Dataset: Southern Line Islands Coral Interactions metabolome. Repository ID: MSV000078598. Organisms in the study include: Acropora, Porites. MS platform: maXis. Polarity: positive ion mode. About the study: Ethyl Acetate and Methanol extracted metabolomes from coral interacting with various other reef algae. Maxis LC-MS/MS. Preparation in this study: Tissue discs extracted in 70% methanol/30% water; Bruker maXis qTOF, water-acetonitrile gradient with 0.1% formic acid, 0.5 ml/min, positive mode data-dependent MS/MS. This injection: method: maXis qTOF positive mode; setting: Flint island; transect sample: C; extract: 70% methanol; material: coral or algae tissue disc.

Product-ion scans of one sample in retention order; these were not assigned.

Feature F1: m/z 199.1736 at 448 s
138.9565 100
174.9698 84
156.9624 77
117.0752 69
123.9659 55
105.0730 48
175.9731 40
118.0809 39
159.9845 39
165.0231 36
176.9844 34
124.9962 29
175.0265 29
114.9529 27

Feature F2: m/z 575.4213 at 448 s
293.1713 100
309.2051 81
364.3954 63
297.2355 61
371.2393 57
251.1077 54
575.4192 53
272.1675 46
302.2087 44
279.1929 43
344.1791 43
314.8747 41
506.3299 41
287.3089 40

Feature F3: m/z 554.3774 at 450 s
554.3721 100
309.2083 68
551.3532 68
286.3048 63
211.1355 48
197.1243 47
537.0289 47
447.2833 47
552.3437 47
206.1305 46
307.1038 45
478.2383 42
125.0963 41
131.0762 41

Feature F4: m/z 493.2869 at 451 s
491.3222 100
193.0850 97
168.0768 92
140.0806 73
435.2345 73
433.2798 70
262.1514 69
149.0947 68
368.9073 68
225.0820 66
248.0984 66
197.0796 65
290.2105 63
175.1080 62

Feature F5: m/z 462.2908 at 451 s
248.1282 100
162.1278 63
415.3375 59
321.2350 56
309.0566 53
231.1256 52
350.1796 52
351.1685 52
209.1159 51
104.1061 48
164.0682 48
195.8521 48
203.1411 48
207.0660 48

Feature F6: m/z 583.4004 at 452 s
583.3944 100
302.2076 32
313.1783 26
518.7889 23
286.3248 21
319.1627 21
429.8333 21
580.3197 21
562.3567 20
387.2774 20
310.2022 19
359.1525 19
239.1615 19
524.2841 19

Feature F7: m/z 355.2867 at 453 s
182.1170 100
109.1050 92
164.1067 87
161.1473 59
139.0792 58
95.0850 56
110.1086 56
206.0452 55
128.1152 53
349.1674 52
155.1084 51
181.1004 51
212.1841 49
147.0847 47

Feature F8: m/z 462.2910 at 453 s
290.1416 100
460.2609 97
248.1281 94
208.1385 90
181.1271 81
157.1053 63
335.2546 63
266.1305 61
217.1735 54
97.0710 52
135.0759 50
275.1409 50
163.0885 49
247.1655 49

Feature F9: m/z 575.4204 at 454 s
293.1705 100
309.2029 93
507.3432 89
513.3573 79
306.1878 77
305.1821 70
420.9792 68
305.0500 62
375.3119 61
117.0920 60
216.0838 59
260.1321 59
479.1406 59
181.1620 57

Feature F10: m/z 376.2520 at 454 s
376.2498 100
264.1281 51
204.0983 45
374.2984 40
180.1135 31
123.0172 29
139.1167 29
173.9698 28
217.1178 28
312.1440 28
248.1146 27
116.9354 26
191.0663 26
305.1787 26

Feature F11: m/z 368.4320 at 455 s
256.2981 100
257.3022 43
137.0982 37
133.0940 33
136.1199 32
329.2519 32
312.2424 32
274.1613 29
93.0678 27
119.0932 27
144.1777 27
311.0899 27
135.0783 26
254.2990 26

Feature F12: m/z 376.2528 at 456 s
204.0975 100
157.1014 70
289.1362 64
143.0892 61
189.0877 54
164.1045 44
109.0598 41
249.1122 40
264.1211 39
107.0551 38
374.3454 38
158.0896 37
128.0701 36
171.1122 36

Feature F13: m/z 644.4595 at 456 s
644.4555 100
293.1714 71
376.3126 60
389.2538 59
363.2262 47
376.0638 41
363.1769 40
391.2354 39
435.1851 38
135.0064 37
289.1471 36
374.2937 36
393.2142 35
329.1744 34

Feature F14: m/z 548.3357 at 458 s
234.1497 100
487.3176 70
546.3058 60
198.1989 48
221.1005 44
319.2193 43
404.8670 43
407.2087 39
409.2837 39
49.0249 38
367.1053 38
436.2899 38
486.2761 38
229.1541 37

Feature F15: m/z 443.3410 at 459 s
365.1522 100
376.3111 66
375.2925 65
209.1221 61
378.1666 61
178.0997 58
286.8405 56
226.0677 54
344.1721 54
327.1520 53
331.1637 53
181.1218 51
271.0623 51
417.2021 51

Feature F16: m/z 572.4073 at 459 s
292.2489 100
511.1923 76
216.1510 75
365.3043 75
433.2321 74
289.1406 72
302.2269 72
357.7020 72
317.1748 71
569.8389 71
527.2229 69
447.2883 68
534.3075 68
324.8844 66

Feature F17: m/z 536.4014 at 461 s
392.0911 100
144.1118 88
200.0277 88
121.1065 86
203.0708 85
359.2098 85
219.1227 83
309.2291 81
402.9997 79
258.1524 78
171.0658 76
231.0659 76
236.1337 74
345.2738 74

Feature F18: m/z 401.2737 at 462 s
399.2729 100
399.3104 88
161.0944 45
165.9426 43
242.1196 40
331.3126 38
136.9725 37
132.0994 36
167.1032 36
302.2272 36
291.1241 34
371.2017 34
129.0203 32
192.9334 32

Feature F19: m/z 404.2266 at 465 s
224.0545 100
283.2548 65
266.1789 62
260.1639 57
111.0831 56
160.9148 54
181.0868 52
289.2283 51
395.2729 48
181.1056 47
206.9030 46
242.0696 46
271.2358 46
360.2584 46

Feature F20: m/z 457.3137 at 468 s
293.1757 100
455.2632 39
391.1487 35
273.1139 34
111.0810 33
189.1697 33
398.2979 32
140.9607 30
302.1401 30
342.2212 30
294.2048 30
151.1064 29
369.1561 29
149.0632 28

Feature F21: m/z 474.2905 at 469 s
165.0872 100
414.2669 89
362.1532 82
203.1214 77
238.1442 67
202.1233 65
354.2357 50
174.1215 43
302.1357 43
108.0582 40
123.0876 40
175.1131 38
174.1284 37
110.0994 35

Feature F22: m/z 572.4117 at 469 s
389.2654 100
157.1033 98
176.1368 97
245.1729 97
215.1507 95
255.1482 93
186.1241 91
505.3271 90
516.1309 86
116.0866 84
233.1797 83
266.2243 83
441.2177 83
109.0743 81

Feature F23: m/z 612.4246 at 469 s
609.2722 100
374.3035 62
610.3394 55
529.3499 53
610.2696 52
305.2443 47
371.1702 47
545.3727 47
610.3761 46
211.1269 45
270.9768 45
327.1192 45
475.2574 45
165.1331 44

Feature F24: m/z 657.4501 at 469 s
267.1250 100
323.1840 96
415.1738 82
375.3044 56
527.2959 43
374.3096 41
379.2599 38
433.1867 38
268.1261 36
221.1656 32
291.2015 32
335.2614 32
308.2281 29
321.2281 29

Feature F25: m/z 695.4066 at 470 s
349.2094 100
379.2235 82
236.9381 77
107.0838 76
349.2636 76
693.3712 76
409.0101 73
528.3429 73
575.0287 73
184.0692 71
448.7791 71
340.8933 69
121.0974 68
123.0435 68

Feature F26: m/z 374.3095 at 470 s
292.8890 100
303.2348 98
183.1175 93
209.0502 93
329.2001 88
325.0424 86
207.0894 82
123.0790 79
219.0695 79
304.1852 79
351.1190 79
251.1333 77
179.1439 75
115.1367 74

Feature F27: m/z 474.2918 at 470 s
202.1244 100
362.1577 66
238.1456 62
414.2548 62
139.0745 53
220.1375 52
193.0854 50
175.1287 45
147.1146 40
302.1365 35
265.1510 33
183.0637 32
121.0628 30
363.1600 30

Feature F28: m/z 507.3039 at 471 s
151.0749 100
373.2020 92
269.1783 85
505.3380 84
197.0820 82
291.0560 71
153.0875 69
290.0687 69
444.3427 64
181.0898 62
492.5455 60
163.1343 57
223.1447 57
505.2698 57

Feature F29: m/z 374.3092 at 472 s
138.1092 100
195.0901 93
198.1292 84
219.1667 71
112.0166 67
158.1073 67
324.8989 67
185.0997 64
175.1400 63
179.1412 60
252.9565 59
123.0834 56
231.0566 56
262.1423 56

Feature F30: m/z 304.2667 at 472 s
151.1042 100
147.1137 81
173.1335 81
260.2253 76
139.0041 74
222.9217 74
119.0869 72
224.1387 72
122.0962 69
135.1176 65
142.0784 61
149.1315 61
189.0578 56
161.0842 54

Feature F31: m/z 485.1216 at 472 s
197.0854 100
210.0182 45
227.0234 45
236.1322 44
460.3129 41
137.0912 40
193.1269 39
133.0641 35
417.3161 35
419.1722 35
482.5284 35
151.0724 34
482.8203 34
218.1102 32

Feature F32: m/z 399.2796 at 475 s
153.0559 100
154.0555 35
227.1332 30
367.1208 28
125.0639 25
227.0351 25
175.1504 23
123.1158 22
303.0854 22
326.7739 21
312.3828 20
325.2215 20
165.0871 20
163.0756 19

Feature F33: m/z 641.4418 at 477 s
638.4294 100
276.1556 73
108.0833 72
99.0815 68
469.1086 68
443.0099 65
361.1588 63
361.2117 61
387.1762 61
389.2444 61
137.1007 60
587.3564 60
191.1930 59
392.8164 59

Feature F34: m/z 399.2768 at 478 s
153.0560 100
125.0603 75
135.0411 57
146.0848 43
109.0620 42
123.0150 39
197.1164 39
127.0811 37
139.0745 37
148.1245 37
305.2588 37
109.0932 36
209.0877 36
283.2552 36

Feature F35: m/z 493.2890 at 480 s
163.0655 100
185.0814 95
137.0585 74
183.0638 72
433.2555 62
207.0749 58
434.2587 52
153.0504 48
435.2061 48
376.3303 47
388.6963 47
407.2935 47
220.9341 46
319.1994 46

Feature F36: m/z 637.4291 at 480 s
637.4258 100
175.1293 34
422.2704 29
353.2702 28
231.1320 26
274.1380 25
480.4089 24
309.0990 23
430.1842 23
566.7358 23
283.2516 23
253.1494 22
283.0775 22
425.1956 21

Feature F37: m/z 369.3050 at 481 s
122.1093 100
156.0766 96
177.1633 96
185.1132 96
264.0953 96
303.0267 90
97.0710 88
142.0167 88
135.0852 86
192.9001 86
137.0982 84
191.1818 82
271.1541 82
145.1024 80

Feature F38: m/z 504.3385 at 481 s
444.3036 100
501.3830 72
504.3385 53
111.0413 47
197.0785 47
256.1477 42
123.0480 40
447.2751 40
236.1262 36
165.0898 35
190.1237 32
501.2244 32
403.2988 31
151.9249 30

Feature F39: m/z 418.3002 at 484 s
153.0532 100
418.2975 85
125.0587 62
171.0663 62
107.0551 50
281.0718 47
159.1122 39
163.0807 39
224.8423 38
224.9199 38
315.1856 38
415.2690 38
177.0944 37
126.0621 36

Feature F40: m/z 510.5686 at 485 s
492.5544 100
254.2840 97
111.1204 88
282.3198 77
286.3117 74
208.0672 56
129.0609 54
392.9149 51
447.2592 49
200.1320 48
287.1171 48
123.0790 47
220.9412 47
251.0924 47

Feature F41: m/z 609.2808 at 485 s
609.2737 100
411.2277 20
325.2736 19
226.9557 18
331.2712 17
592.2662 16
525.4565 16
561.3290 15
189.0962 14
281.1589 14
187.1444 14
546.3130 14
238.1103 13
369.3059 13

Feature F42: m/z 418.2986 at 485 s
153.0547 100
171.0645 40
182.1251 23
389.1523 23
135.0538 22
330.1976 21
416.2923 20
125.0619 20
282.1710 19
347.7558 19
249.1080 18
154.0692 18
160.9857 18
240.0583 17

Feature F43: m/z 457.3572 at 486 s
267.1643 100
307.0489 89
177.1689 86
181.0845 86
361.2534 86
187.0383 82
256.2245 82
347.1958 82
107.0923 80
111.0768 80
109.1037 79
173.0891 79
184.0784 77
151.1435 75

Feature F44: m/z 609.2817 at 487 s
607.3953 100
591.2546 79
592.2720 68
336.2196 61
593.2766 61
534.2667 60
351.2088 59
325.2544 58
272.1287 55
305.1685 55
419.3152 55
461.2361 55
480.9246 54
527.3748 54

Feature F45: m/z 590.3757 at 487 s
267.0926 100
588.3536 89
506.2728 85
223.1045 70
361.1626 67
219.1079 65
251.1241 60
177.1106 59
533.3152 56
108.0874 55
249.1096 55
305.9792 54
277.1765 52
279.1104 52

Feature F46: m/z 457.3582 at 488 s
238.1227 100
164.1604 83
165.0925 81
254.0690 78
321.2859 75
387.2898 73
397.2667 71
422.4837 70
185.1188 68
126.0959 66
115.0791 64
177.0867 64
399.3123 64
275.1213 63

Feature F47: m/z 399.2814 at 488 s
153.0562 100
141.0561 37
135.0403 35
154.0595 35
149.0927 27
195.2070 22
131.1040 21
307.1570 21
313.1930 21
136.1087 21
235.2109 21
323.1079 21
119.0889 20
320.2344 20

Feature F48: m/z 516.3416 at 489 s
248.1217 100
456.3104 89
213.0747 68
266.1360 60
404.2074 55
228.9947 53
303.1653 53
163.0757 48
264.1632 47
406.2018 47
164.9261 46
402.2802 41
233.1851 40
295.1173 40

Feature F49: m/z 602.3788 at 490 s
292.1584 100
335.2223 85
409.2682 84
323.1856 80
542.3361 77
543.3619 72
249.1469 71
433.1823 68
307.1576 67
544.3757 67
149.0973 62
276.1949 61
235.1373 60
267.1255 59

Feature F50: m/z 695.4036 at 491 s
695.3937 100
370.2159 21
522.7444 19
263.1837 17
372.2215 16
693.1104 16
434.2885 16
291.2252 15
653.2086 15
257.1006 14
287.1232 14
361.1805 14
421.2524 14
448.2057 14

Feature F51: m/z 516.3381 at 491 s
456.3122 100
248.1268 72
202.1240 64
344.1802 64
404.2051 44
266.1407 41
253.0700 34
230.1162 32
203.1014 29
291.2409 26
348.2043 26
455.8351 26
401.2544 25
372.2637 25

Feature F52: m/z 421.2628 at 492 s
153.0543 100
309.1328 34
171.0647 25
135.0429 19
361.2297 18
227.1292 18
125.0607 17
249.1163 15
335.2210 14
206.1162 14
154.0599 13
291.2353 13
155.1056 13
167.1210 12

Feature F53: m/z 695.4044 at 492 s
385.2269 100
335.2179 99
421.2548 86
213.0717 68
456.5532 67
145.0638 65
134.9993 64
337.1296 64
318.1958 59
331.1775 59
336.2260 58
569.1729 58
193.0711 55
633.4504 55

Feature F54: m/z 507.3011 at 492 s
197.0833 100
179.0658 86
504.3295 60
447.2565 54
505.3373 52
282.3141 46
444.3010 46
447.2823 43
239.0900 38
405.1988 36
365.2617 33
352.2528 32
256.2587 30
505.2802 28

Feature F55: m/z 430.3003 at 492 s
410.2867 100
167.0052 78
236.9287 74
326.2987 71
318.1667 62
371.2427 62
187.1575 61
203.1127 61
223.1263 59
301.3067 59
339.2011 59
342.1988 59
123.1185 58
143.0834 58

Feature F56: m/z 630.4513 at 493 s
186.1251 100
117.0901 69
215.1423 68
376.3098 63
175.1333 60
628.4111 54
389.2585 51
273.2124 45
579.5041 43
447.2811 43
377.3264 41
288.9403 40
451.7308 40
325.1601 38

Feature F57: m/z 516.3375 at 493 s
516.3300 100
404.2044 64
248.1295 60
456.3054 54
266.1366 41
202.1253 31
457.3095 28
348.1339 24
405.2125 23
319.2088 22
137.0631 21
400.2605 21
401.1630 20
171.0549 20

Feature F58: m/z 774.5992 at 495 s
421.2580 100
376.3197 43
422.2575 29
377.3209 11
332.7449 9
329.3626 8
377.0954 8
379.2086 8
461.3426 8
293.1786 8
179.1851 8
466.2976 8
208.1045 7
262.8872 7

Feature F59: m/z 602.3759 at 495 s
602.3679 100
366.2266 45
292.1549 41
274.1406 39
239.0949 38
490.2513 38
291.1205 33
409.2754 33
404.2509 31
289.1136 29
543.3542 29
256.0968 28
197.1257 27
250.1565 27

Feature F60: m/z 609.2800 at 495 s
335.2206 100
552.4332 90
124.0487 76
371.6656 75
414.2885 75
265.2190 73
123.1188 68
235.1435 66
195.1012 62
531.2358 61
503.2898 59
376.3267 58
403.0752 58
542.8340 58
